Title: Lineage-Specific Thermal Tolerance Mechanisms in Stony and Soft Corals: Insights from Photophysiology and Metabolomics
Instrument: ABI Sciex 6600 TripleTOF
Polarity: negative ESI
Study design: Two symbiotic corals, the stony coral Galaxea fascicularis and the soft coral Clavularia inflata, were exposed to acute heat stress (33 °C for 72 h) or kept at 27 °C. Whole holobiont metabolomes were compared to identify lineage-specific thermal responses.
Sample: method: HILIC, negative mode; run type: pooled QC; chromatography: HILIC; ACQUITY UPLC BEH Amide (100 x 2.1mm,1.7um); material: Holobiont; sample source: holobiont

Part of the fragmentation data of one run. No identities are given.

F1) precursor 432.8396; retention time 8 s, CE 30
(146.964;999);(265.149;472);(310.886;461);(294.906;213);(59.014;199);(61.987;173);(295.128;167);(237.079;109);(231.944;108);(396.827;106);(371.009;102);(414.861;72);(326.860;64);(310.865;62)

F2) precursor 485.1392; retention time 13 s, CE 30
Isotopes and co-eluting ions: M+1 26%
(485.141;999);(400.870;24);(360.849;12);(466.863;9)

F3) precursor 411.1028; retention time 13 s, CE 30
(411.107;999);(310.881;54);(59.012;31);(61.988;20);(248.972;16);(146.968;9)

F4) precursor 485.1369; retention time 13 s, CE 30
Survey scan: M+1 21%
(485.138;999);(400.876;21);(146.966;9);(483.584;8);(466.850;6);(466.874;6);(360.865;5)

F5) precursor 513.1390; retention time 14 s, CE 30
(513.136;999);(146.968;46);(346.861;39);(511.508;38);(388.839;36);(432.873;35);(406.856;34);(432.838;26);(388.822;25)

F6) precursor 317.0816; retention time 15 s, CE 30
(61.989;999);(146.966;942);(317.081;440);(116.929;114);(194.906;96);(255.228;39);(176.895;30);(212.045;28);(255.241;20)

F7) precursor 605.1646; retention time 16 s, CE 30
(605.164;999);(146.966;25);(350.123;17);(603.238;15);(231.945;11);(550.806;11)

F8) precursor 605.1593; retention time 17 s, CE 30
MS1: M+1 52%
(605.163;999);(146.969;24);(603.238;12);(350.116;6);(603.257;5)

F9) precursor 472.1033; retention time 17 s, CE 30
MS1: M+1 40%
(61.988;999);(248.978;128)

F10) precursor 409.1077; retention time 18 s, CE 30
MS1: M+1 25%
(409.110;999);(288.076;18)

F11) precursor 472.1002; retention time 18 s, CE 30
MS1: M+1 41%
(61.988;999);(248.975;76);(409.117;44);(248.985;21)

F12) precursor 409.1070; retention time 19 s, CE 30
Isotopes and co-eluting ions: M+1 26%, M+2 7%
(409.108;999);(288.079;15);(265.151;6);(212.045;6)
